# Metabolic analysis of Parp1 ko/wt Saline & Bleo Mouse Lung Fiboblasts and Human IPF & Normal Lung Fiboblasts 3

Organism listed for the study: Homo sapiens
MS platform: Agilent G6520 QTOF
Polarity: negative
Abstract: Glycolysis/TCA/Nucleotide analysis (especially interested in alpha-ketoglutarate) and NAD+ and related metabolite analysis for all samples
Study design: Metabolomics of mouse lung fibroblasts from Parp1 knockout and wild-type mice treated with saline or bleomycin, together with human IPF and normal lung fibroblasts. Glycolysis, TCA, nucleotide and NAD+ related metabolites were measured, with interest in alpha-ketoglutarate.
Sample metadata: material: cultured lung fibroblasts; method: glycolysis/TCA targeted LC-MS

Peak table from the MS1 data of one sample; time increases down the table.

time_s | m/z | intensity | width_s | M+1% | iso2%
1647 | 173.078 | 4.8e2 | 44 | - | -
1647 | 211.062 | 4.7e2 | 5 | - | -
1648 | 581.954 | 5.4e2 | 11 | - | -
1648 | 260.915 | 4.7e2 | 9 | - | -
1649 | 635.359 | 6.2e2 | 26 | - | -
1649 | 219.845 | 6.1e2 | 24 | - | -
1649 | 728.995 | 5.8e2 | 11 | - | -
1649 | 1010.026 | 4.8e2 | 13 | - | -
1650 | 116.070 | 5.3e2 | 13 | - | -
1651 | 255.818 | 8.4e2 | 20 | - | -
1651 | 489.284 | 8.3e2 | 17 | - | -
1651 | 257.925 | 7.2e2 | 15 | - | -
1651 | 192.068 | 6.3e2 | 31 | - | -
1652 | 234.925 | 9.5e2 | 7 | - | -
1652 | 199.168 | 7.4e2 | 4 | - | -
1652 | 279.232 | 6.7e2 | 43 | - | -
1652 | 305.018 | 5.5e2 | 18 | - | -
1652 | 276.929 | 5.3e2 | 13 | - | -
1653 | 233.926 | 8.0e2 | 8 | - | -
1653 | 274.053 | 7.7e2 | 18 | - | -
1653 | 259.919 | 7.2e2 | 17 | - | -
1653 | 981.782 | 6.6e2 | 11 | - | -
1653 | 503.270 | 5.1e2 | 16 | - | -
1654 | 253.218 | 7.8e2 | 23 | - | -
1654 | 581.962 | 7.5e2 | 5 | - | -
1655 | 271.155 | 9.6e2 | 18 | - | -
1655 | 249.163 | 5.9e2 | 18 | - | -
1655 | 299.000 | 5.7e2 | 6 | - | -
1655 | 313.905 | 4.8e2 | 29 | - | -
1656 | 339.031 | 7.7e2 | 10 | - | -
1656 | 223.023 | 6.3e2 | 20 | - | -
1656 | 294.181 | 5.6e2 | 29 | - | -
1657 | 234.922 | 1.0e3 | 9 | - | -
1657 | 236.179 | 6.8e2 | 17 | - | -
1657 | 117.001 | 4.7e2 | 9 | - | -
1659 | 171.101 | 6.2e2 | 29 | - | -
1659 | 515.280 | 6.1e2 | 28 | - | -
1659 | 269.243 | 5.4e2 | 8 | - | -
1660 | 292.889 | 9.5e2 | 66 | - | -
1660 | 223.018 | 5.4e2 | 20 | - | -
1660 | 211.929 | 4.8e2 | 4 | - | -
1662 | 470.257 | 6.7e2 | 14 | - | -
1662 | 192.069 | 5.4e2 | 27 | - | -
1662 | 501.263 | 5.1e2 | 37 | - | -
1663 | 345.090 | 6.0e2 | 23 | - | -
1663 | 212.931 | 5.8e2 | 4 | - | -
1664 | 233.923 | 9.9e2 | 33 | - | -
1664 | 314.902 | 8.2e2 | 18 | - | -
1664 | 129.091 | 5.1e2 | 33 | - | -
1665 | 270.934 | 4.6e2 | 6 | - | -
1666 | 234.918 | 9.1e2 | 9 | - | -
1666 | 513.293 | 5.2e2 | 15 | - | -
1666 | 435.083 | 4.9e2 | 22 | - | -
1667 | 142.019 | 5.3e2 | 25 | - | -
1667 | 513.288 | 5.2e2 | 9 | - | -
1667 | 470.250 | 5.2e2 | 6 | - | -
1668 | 171.136 | 8.1e2 | 25 | - | -
1668 | 236.174 | 5.9e2 | 11 | - | -
1668 | 214.914 | 5.1e2 | 15 | - | -
1668 | 345.084 | 4.6e2 | 13 | - | -
1668 | 257.234 | 4.6e2 | 7 | - | -
1669 | 982.302 | 6.4e2 | 9 | - | -
1669 | 366.883 | 5.1e2 | 15 | - | -
1670 | 983.995 | 1.0e3 | 27 | - | -
1670 | 978.975 | 6.9e2 | 75 | - | -
1670 | 989.003 | 5.1e2 | 15 | - | -
1671 | 298.998 | 6.1e2 | 12 | - | -
1672 | 257.817 | 7.7e2 | 72 | - | -
1672 | 250.980 | 5.6e2 | 9 | - | -
1674 | 257.820 | 7.5e2 | 11 | - | -
1674 | 339.031 | 5.5e2 | 13 | - | -
1674 | 470.253 | 5.2e2 | 18 | - | -
1675 | 299.003 | 8.0e2 | 13 | - | -
1675 | 253.018 | 5.1e2 | 12 | - | -
1676 | 136.890 | 7.3e2 | 30 | - | -
1676 | 271.084 | 5.8e2 | 20 | - | -
1676 | 1007.977 | 4.7e2 | 15 | - | -
1677 | 314.906 | 7.6e2 | 29 | - | -
1677 | 249.157 | 6.8e2 | 41 | - | -
1677 | 209.066 | 6.6e2 | 41 | - | -
1677 | 255.820 | 6.4e2 | 9 | - | -
1677 | 311.909 | 5.0e2 | 15 | - | -
1677 | 417.072 | 4.9e2 | 27 | - | -
1678 | 364.886 | 7.0e2 | 76 | - | -
1678 | 856.985 | 5.8e2 | 7 | - | -
1678 | 287.909 | 5.8e2 | 14 | - | -
1678 | 310.905 | 5.7e2 | 11 | - | -
1678 | 294.182 | 4.9e2 | 6 | - | -
1679 | 271.158 | 9.3e2 | 27 | - | -
1679 | 174.989 | 9.2e2 | 13 | - | -
1679 | 435.080 | 5.8e2 | 6 | - | -
1680 | 130.086 | 6.9e2 | 19 | - | -
1680 | 273.153 | 6.0e2 | 15 | - | -
1680 | 257.235 | 5.9e2 | 8 | - | -
1681 | 351.216 | 6.0e2 | 6 | - | -
1681 | 152.934 | 5.3e2 | 29 | - | -
1682 | 214.915 | 5.5e2 | 8 | - | -
1683 | 176.989 | 7.9e2 | 16 | - | -
1683 | 211.927 | 5.5e2 | 6 | - | -
1683 | 313.902 | 4.6e2 | 8 | - | -
1684 | 487.286 | 8.6e2 | 24 | - | -
1684 | 332.914 | 7.0e2 | 20 | - | -
1686 | 489.281 | 5.6e2 | 24 | - | -
1686 | 351.223 | 5.1e2 | 10 | - | -
1687 | 281.250 | 1.0e3 | 12 | - | -
1687 | 234.922 | 9.9e2 | 48 | - | -
1687 | 211.932 | 7.3e2 | 12 | - | -
1687 | 236.177 | 5.6e2 | 6 | - | -
1687 | 195.034 | 5.2e2 | 21 | - | -
1687 | 174.060 | 5.0e2 | 15 | - | -
1687 | 297.152 | 4.5e2 | 11 | - | -
1688 | 305.021 | 6.5e2 | 24 | - | -
1688 | 969.003 | 6.0e2 | 11 | - | -
1688 | 271.087 | 5.7e2 | 10 | - | -
1688 | 286.099 | 4.7e2 | 18 | - | -
1688 | 113.020 | 4.5e2 | 8 | - | -
1689 | 270.937 | 5.5e2 | 23 | - | -
1689 | 269.244 | 5.5e2 | 9 | - | -
1690 | 177.042 | 7.0e2 | 20 | - | -
1690 | 380.991 | 5.7e2 | 23 | - | -
1690 | 262.065 | 5.0e2 | 16 | - | -
1690 | 339.034 | 4.9e2 | 10 | - | -
1691 | 255.820 | 7.7e2 | 14 | - | -
1691 | 309.175 | 7.6e2 | 11 | - | -
1691 | 345.090 | 6.7e2 | 11 | - | -
1691 | 329.921 | 5.2e2 | 31 | - | -
1691 | 248.042 | 9.6e2 | 28 | - | -
1691 | 280.980 | 5.4e2 | 11 | - | -
1692 | 219.846 | 5.5e2 | 20 | - | -
1693 | 208.071 | 1.0e3 | 38 | - | -
1693 | 882.018 | 5.4e2 | 53 | - | -
1693 | 249.162 | 5.2e2 | 11 | - | -
1693 | 1063.008 | 4.6e2 | 16 | - | -
1694 | 259.919 | 6.0e2 | 26 | - | -
1694 | 982.289 | 5.8e2 | 8 | - | -
1694 | 142.020 | 5.0e2 | 19 | - | -
1695 | 271.083 | 5.9e2 | 10 | - | -
1695 | 351.219 | 4.7e2 | 6 | - | -
1696 | 1080.010 | 6.9e2 | 117 | - | -
1696 | 209.065 | 6.5e2 | 18 | - | -
1696 | 186.972 | 5.3e2 | 7 | - | -
1696 | 1177.234 | 5.0e2 | 59 | - | -
1697 | 230.985 | 5.3e2 | 17 | - | -
1699 | 274.051 | 8.8e2 | 47 | - | -
1699 | 116.073 | 6.1e2 | 20 | - | -
1700 | 121.030 | 8.7e2 | 24 | - | -
1700 | 310.900 | 5.6e2 | 32 | - | -
1700 | 423.092 | 5.0e2 | 14 | - | -
1701 | 332.917 | 6.4e2 | 16 | - | -
1701 | 199.168 | 6.0e2 | 31 | - | -
1701 | 276.930 | 5.5e2 | 7 | - | -
1702 | 325.017 | 9.6e2 | 28 | - | -
1702 | 364.892 | 7.2e2 | 8 | - | -
1702 | 470.252 | 6.4e2 | 4 | - | -
1702 | 130.086 | 5.7e2 | 7 | - | -
1702 | 257.241 | 5.1e2 | 7 | - | -
1704 | 129.091 | 5.6e2 | 41 | - | -
1704 | 417.071 | 5.1e2 | 6 | - | -
1704 | 994.034 | 4.9e2 | 17 | - | -
1704 | 214.914 | 4.8e2 | 9 | - | -
1704 | 330.973 | 4.6e2 | 7 | - | -
1705 | 174.989 | 8.7e2 | 18 | - | -
1705 | 271.155 | 8.5e2 | 37 | - | -
1705 | 271.085 | 7.0e2 | 12 | - | -
1706 | 269.246 | 7.4e2 | 24 | - | -
1706 | 331.918 | 4.8e2 | 26 | - | -
1707 | 287.910 | 6.6e2 | 48 | - | -
1708 | 156.947 | 5.1e2 | 17 | - | -
1708 | 603.962 | 4.8e2 | 10 | - | -
1708 | 255.825 | 4.8e2 | 13 | - | -
1709 | 253.213 | 8.1e2 | 9 | - | -
1709 | 1008.000 | 6.6e2 | 45 | - | -
1709 | 250.981 | 5.9e2 | 10 | - | -
1709 | 485.128 | 5.2e2 | 20 | - | -
1709 | 487.290 | 4.8e2 | 6 | - | -
1710 | 978.968 | 7.5e2 | 6 | - | -
1710 | 332.914 | 7.4e2 | 8 | - | -
1710 | 352.858 | 5.3e2 | 5 | - | -
1710 | 117.002 | 5.0e2 | 13 | - | -
1711 | 351.220 | 5.7e2 | 15 | - | -
1711 | 255.818 | 5.5e2 | 16 | - | -
1712 | 199.171 | 7.2e2 | 6 | - | -
1712 | 209.065 | 6.6e2 | 12 | - | -
1712 | 211.063 | 5.1e2 | 16 | - | -
1713 | 982.297 | 8.1e2 | 12 | - | -
1713 | 130.084 | 6.2e2 | 14 | - | -
1714 | 257.924 | 8.2e2 | 55 | - | -
1714 | 150.934 | 5.5e2 | 6 | - | -
1714 | 112.986 | 5.2e2 | 18 | - | -
1715 | 152.933 | 5.1e2 | 17 | - | -
1715 | 116.070 | 4.9e2 | 11 | - | -
1716 | 263.053 | 1.0e3 | 20 | - | -
1716 | 223.019 | 6.4e2 | 9 | - | -
1716 | 211.931 | 5.1e2 | 25 | - | -
1717 | 1005.978 | 8.8e2 | 17 | 51 | -
1717 | 279.228 | 5.6e2 | 10 | - | -
1717 | 968.993 | 5.6e2 | 33 | - | -
1718 | 234.920 | 8.3e2 | 18 | - | -
1718 | 897.015 | 6.0e2 | 29 | - | -
1718 | 250.979 | 5.1e2 | 9 | - | -
1719 | 423.090 | 5.2e2 | 16 | - | -
1719 | 262.059 | 5.1e2 | 11 | - | -
1720 | 199.169 | 6.4e2 | 11 | - | -
1720 | 470.254 | 5.6e2 | 10 | - | -
1721 | 176.986 | 7.0e2 | 28 | - | -
1721 | 347.010 | 6.2e2 | 24 | - | -
1721 | 155.946 | 5.5e2 | 40 | - | -
1721 | 1005.007 | 5.3e2 | 8 | - | -
1722 | 417.072 | 7.3e2 | 49 | - | -
1723 | 211.064 | 6.6e2 | 10 | - | -
1723 | 262.065 | 5.3e2 | 31 | - | -
1723 | 116.074 | 5.2e2 | 10 | - | -
1723 | 311.909 | 5.1e2 | 18 | - | -
1724 | 299.000 | 8.3e2 | 11 | - | -
1724 | 332.914 | 8.1e2 | 8 | - | -
1724 | 156.945 | 6.1e2 | 6 | - | -
1724 | 345.091 | 5.0e2 | 10 | - | -
1724 | 297.242 | 4.7e2 | 8 | - | -
1725 | 257.922 | 6.0e2 | 12 | - | -
1725 | 186.974 | 5.1e2 | 9 | - | -
1725 | 129.092 | 4.8e2 | 7 | - | -
1726 | 325.015 | 7.5e2 | 34 | - | -
1727 | 1063.019 | 6.1e2 | 48 | - | -
1727 | 340.998 | 5.7e2 | 6 | - | -
1727 | 796.020 | 5.4e2 | 67 | - | -
1727 | 1010.019 | 4.6e2 | 33 | - | -
1728 | 1007.991 | 8.3e2 | 12 | - | -
1728 | 272.882 | 6.5e2 | 23 | - | -
1728 | 345.006 | 6.3e2 | 11 | - | -
1728 | 250.978 | 5.2e2 | 5 | - | -
1729 | 130.087 | 6.6e2 | 32 | - | -
1729 | 884.006 | 5.2e2 | 64 | - | -
1729 | 212.926 | 4.9e2 | 8 | - | -
1730 | 223.019 | 7.3e2 | 12 | - | -
1731 | 269.242 | 7.5e2 | 23 | - | -
1732 | 177.037 | 7.9e2 | 23 | - | -
1732 | 176.985 | 5.9e2 | 10 | - | -
1732 | 249.972 | 5.3e2 | 47 | - | -
1732 | 339.032 | 4.7e2 | 12 | - | -
1733 | 136.937 | 9.1e2 | 10 | - | -
1733 | 314.905 | 7.2e2 | 23 | - | -
1734 | 183.004 | 7.2e2 | 36 | - | -
1734 | 257.926 | 6.0e2 | 14 | - | -
1735 | 234.921 | 9.8e2 | 38 | - | -
1735 | 271.083 | 5.7e2 | 18 | - | -
1735 | 219.845 | 4.6e2 | 9 | - | -
1736 | 265.148 | 9.0e2 | 19 | - | -
1736 | 255.822 | 5.3e2 | 13 | - | -
1736 | 259.920 | 5.3e2 | 10 | - | -
1736 | 999.015 | 5.1e2 | 62 | - | -
1737 | 116.071 | 4.6e2 | 20 | - | -
1738 | 209.068 | 7.6e2 | 49 | - | -
1738 | 177.042 | 7.2e2 | 19 | - | -
1738 | 357.930 | 6.3e2 | 5 | - | -
1739 | 223.023 | 8.0e2 | 5 | - | -
1739 | 969.001 | 7.3e2 | 14 | - | -
1739 | 449.098 | 4.7e2 | 13 | - | -
1740 | 174.954 | 9.8e2 | 27 | - | -
1740 | 279.234 | 6.0e2 | 10 | - | -
1741 | 325.182 | 9.1e2 | 41 | - | -
1741 | 199.169 | 6.7e2 | 15 | - | -
1741 | 709.940 | 5.7e2 | 47 | - | -
1741 | 309.173 | 5.7e2 | 13 | - | -
1741 | 286.103 | 5.3e2 | 5 | - | -
1741 | 351.221 | 5.2e2 | 21 | - | -
1742 | 271.158 | 6.3e2 | 6 | - | -
1743 | 253.217 | 1.0e3 | 4 | - | -
1743 | 248.042 | 1.0e3 | 20 | - | -
1743 | 192.069 | 4.6e2 | 15 | - | -
1744 | 174.960 | 1.0e3 | 7 | - | -
1744 | 234.926 | 6.4e2 | 11 | - | -
1744 | 757.984 | 5.9e2 | 8 | - | -
1744 | 142.021 | 5.9e2 | 11 | - | -
1744 | 195.033 | 5.8e2 | 14 | - | -
1744 | 211.930 | 5.7e2 | 21 | - | -
1745 | 263.053 | 8.0e2 | 24 | - | -
1745 | 225.081 | 5.4e2 | 11 | - | -
1745 | 280.980 | 4.9e2 | 30 | - | -
1746 | 150.933 | 6.7e2 | 31 | - | -
1746 | 250.980 | 5.7e2 | 16 | - | -
1746 | 989.010 | 4.7e2 | 12 | - | -
1746 | 485.133 | 4.5e2 | 22 | - | -
1747 | 271.086 | 7.5e2 | 32 | - | -
1747 | 279.229 | 7.2e2 | 22 | - | -
1747 | 299.005 | 6.7e2 | 8 | - | -
1747 | 151.056 | 5.9e2 | 15 | - | -
1747 | 994.026 | 5.9e2 | 57 | - | -
1747 | 152.936 | 4.8e2 | 22 | - | -
1748 | 274.051 | 8.5e2 | 31 | - | -
1749 | 287.912 | 5.4e2 | 17 | - | -
1749 | 272.885 | 4.8e2 | 25 | - | -
1750 | 199.171 | 6.2e2 | 15 | - | -
1751 | 271.153 | 7.6e2 | 7 | - | -
1751 | 603.960 | 5.8e2 | 27 | - | -
1751 | 897.018 | 5.1e2 | 7 | - | -
1752 | 173.957 | 1.0e3 | 58 | - | -
1752 | 138.018 | 5.3e2 | 14 | - | -
1752 | 316.060 | 4.7e2 | 11 | - | -
1755 | 174.988 | 9.2e2 | 27 | - | -
1755 | 1007.996 | 7.3e2 | 31 | - | -
1755 | 113.020 | 6.9e2 | 19 | - | -
1755 | 305.017 | 5.5e2 | 9 | - | -
1755 | 347.010 | 5.4e2 | 15 | - | -
1755 | 262.060 | 5.0e2 | 26 | - | -
1755 | 339.030 | 5.0e2 | 11 | - | -
1756 | 223.020 | 6.0e2 | 23 | - | -
1757 | 233.925 | 9.8e2 | 23 | - | -
1757 | 325.013 | 8.8e2 | 17 | - | -
1757 | 257.924 | 6.9e2 | 32 | - | -
1757 | 279.232 | 4.8e2 | 14 | - | -
1758 | 176.987 | 8.5e2 | 53 | - | -
1758 | 257.238 | 7.2e2 | 40 | - | -
1758 | 171.101 | 6.6e2 | 19 | - | -
1758 | 351.216 | 5.2e2 | 13 | - | -
1759 | 271.157 | 6.4e2 | 30 | - | -
1760 | 693.969 | 8.2e2 | 85 | - | -
1760 | 155.946 | 6.6e2 | 20 | - | -
1760 | 292.886 | 5.2e2 | 9 | - | -
1761 | 357.930 | 6.6e2 | 5 | - | -
1761 | 884.012 | 5.7e2 | 5 | - | -
1762 | 130.085 | 7.3e2 | 52 | - | -
1763 | 257.927 | 7.9e2 | 10 | - | -
1763 | 250.041 | 5.7e2 | 15 | - | -
1764 | 269.248 | 7.2e2 | 27 | - | -
1764 | 150.935 | 6.6e2 | 40 | - | -
1764 | 136.891 | 5.8e2 | 68 | - | -
1764 | 796.016 | 5.5e2 | 28 | - | -
1765 | 294.184 | 5.0e2 | 12 | - | -
1766 | 608.106 | 5.2e2 | 21 | - | -
1766 | 250.980 | 4.7e2 | 12 | - | -
1767 | 174.987 | 6.7e2 | 13 | - | -
1767 | 151.054 | 6.5e2 | 12 | - | -
1767 | 312.168 | 6.5e2 | 13 | - | -
1767 | 117.002 | 4.7e2 | 9 | - | -
1768 | 234.922 | 8.4e2 | 37 | - | -
1768 | 177.041 | 6.3e2 | 6 | - | -
1768 | 223.022 | 6.0e2 | 6 | - | -
1768 | 242.217 | 5.7e2 | 9 | - | -
1769 | 299.003 | 7.7e2 | 29 | - | -
1769 | 192.958 | 5.1e2 | 8 | - | -
1770 | 994.023 | 4.9e2 | 23 | - | -
1771 | 262.060 | 4.8e2 | 6 | - | -
1772 | 269.243 | 7.7e2 | 32 | - | -
1772 | 305.247 | 7.1e2 | 16 | - | -
1772 | 314.905 | 6.9e2 | 29 | - | -
1772 | 339.025 | 6.2e2 | 18 | - | -
1772 | 1010.016 | 5.3e2 | 14 | - | -
1772 | 292.890 | 5.0e2 | 13 | - | -
1773 | 225.078 | 7.1e2 | 32 | - | -
1773 | 1008.010 | 6.4e2 | 10 | - | -
1774 | 332.915 | 8.1e2 | 37 | - | -
1774 | 271.081 | 7.5e2 | 6 | - | -
1774 | 223.018 | 6.0e2 | 5 | - | -
1775 | 129.091 | 6.9e2 | 24 | - | -
1775 | 1045.998 | 5.4e2 | 15 | - | -
1775 | 196.905 | 5.2e2 | 10 | - | -
1776 | 174.953 | 9.9e2 | 12 | - | -
1776 | 417.070 | 5.1e2 | 15 | - | -
1777 | 274.054 | 6.5e2 | 14 | - | -
1777 | 313.907 | 4.8e2 | 18 | - | -
1778 | 380.977 | 4.7e2 | 8 | - | -
1779 | 279.230 | 4.9e2 | 19 | - | -
1779 | 151.051 | 4.5e2 | 8 | - | -
1780 | 608.100 | 5.4e2 | 15 | - | -
1780 | 186.974 | 4.9e2 | 9 | - | -
1780 | 485.132 | 4.7e2 | 26 | - | -
1781 | 121.031 | 9.3e2 | 18 | - | -
1781 | 312.170 | 7.1e2 | 49 | - | -
1781 | 271.086 | 6.2e2 | 22 | - | -
1782 | 171.101 | 5.7e2 | 5 | - | -
1784 | 174.957 | 9.6e2 | 10 | - | -
1784 | 272.884 | 4.7e2 | 11 | - | -
1785 | 796.026 | 5.5e2 | 23 | - | -
1785 | 250.039 | 4.6e2 | 17 | - | -
1786 | 274.050 | 7.4e2 | 30 | - | -
1786 | 897.019 | 6.6e2 | 23 | - | -
1786 | 249.976 | 5.8e2 | 18 | - | -
1786 | 357.929 | 5.5e2 | 19 | - | -
1786 | 211.063 | 5.5e2 | 16 | - | -
1786 | 757.979 | 4.7e2 | 39 | - | -
1787 | 174.991 | 8.8e2 | 8 | - | -
1787 | 603.957 | 7.1e2 | 91 | - | -
1787 | 298.999 | 6.8e2 | 14 | - | -
1787 | 257.238 | 5.8e2 | 13 | - | -
1788 | 325.184 | 9.8e2 | 25 | - | -
1788 | 116.974 | 8.8e2 | 5 | - | -
1788 | 257.925 | 6.7e2 | 15 | - | -
1788 | 181.005 | 5.2e2 | 8 | - | -
1788 | 236.176 | 5.2e2 | 14 | - | -
1788 | 113.021 | 5.0e2 | 28 | - | -
1789 | 177.042 | 8.7e2 | 21 | - | -
1789 | 994.036 | 5.6e2 | 28 | - | -
1789 | 309.175 | 5.3e2 | 17 | - | -
1789 | 234.003 | 5.3e2 | 38 | - | -
1789 | 725.527 | 5.1e2 | 5 | - | -
1790 | 357.933 | 5.6e2 | 21 | - | -
1790 | 154.996 | 4.9e2 | 4 | - | -
1791 | 177.038 | 8.7e2 | 5 | - | -
1791 | 1010.022 | 5.9e2 | 16 | - | -
1791 | 136.888 | 5.5e2 | 10 | - | -
